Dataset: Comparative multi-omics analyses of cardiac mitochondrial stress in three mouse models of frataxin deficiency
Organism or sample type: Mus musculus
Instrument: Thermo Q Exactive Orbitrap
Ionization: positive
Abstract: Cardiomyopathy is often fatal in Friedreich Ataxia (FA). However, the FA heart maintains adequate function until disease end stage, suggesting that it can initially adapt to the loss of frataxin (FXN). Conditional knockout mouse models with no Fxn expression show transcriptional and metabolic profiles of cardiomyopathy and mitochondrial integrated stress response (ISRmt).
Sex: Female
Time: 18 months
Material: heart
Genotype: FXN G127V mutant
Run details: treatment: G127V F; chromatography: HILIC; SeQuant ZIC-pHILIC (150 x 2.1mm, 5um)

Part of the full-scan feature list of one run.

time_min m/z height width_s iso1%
0.07 181.015 1.6e5 58 -
0.19 139.988 5.0e4 54 -
0.36 331.209 2.9e4 47 -
0.38 83.063 3.4e4 49 -
0.45 206.140 2.8e4 109 -
0.71 271.943 3.1e4 76 -
0.78 277.922 3.5e4 95 -
0.80 198.055 3.4e4 67 -
0.87 114.070 4.4e4 84 -
0.87 183.149 2.8e4 53 -
1.22 114.062 6.3e4 107 -
1.42 366.949 3.3e4 98 -
1.51 319.055 3.3e4 103 -
1.66 250.903 2.9e4 87 -
1.66 139.018 2.8e4 92 -
1.68 80.948 4.1e4 70 -
1.79 708.512 7.2e4 6 48
1.79 680.481 7.1e4 8 48
1.79 582.208 6.8e4 9 54
1.79 656.226 5.3e4 8 -
1.79 730.245 3.9e4 8 -
1.79 576.332 3.7e4 5 -
1.79 721.507 3.3e4 5 -
1.81 702.214 1.0e5 10 64
1.81 654.332 1.0e5 9 38
1.81 463.131 7.0e4 13 37
1.81 663.454 5.0e4 8 -
1.81 850.252 4.9e4 10 78
1.83 554.176 1.9e5 10 47
1.83 628.195 1.7e5 10 54
1.83 536.166 1.0e5 14 48
1.83 758.222 9.9e4 13 -
1.83 684.203 8.7e4 13 -
1.83 480.157 8.2e4 13 40
1.83 776.233 6.8e4 9 65
1.83 685.204 6.3e4 12 67
1.83 223.064 4.8e4 9 -
1.83 760.221 4.7e4 22 -
1.83 674.505 4.4e4 10 -
1.83 445.120 4.2e4 11 -
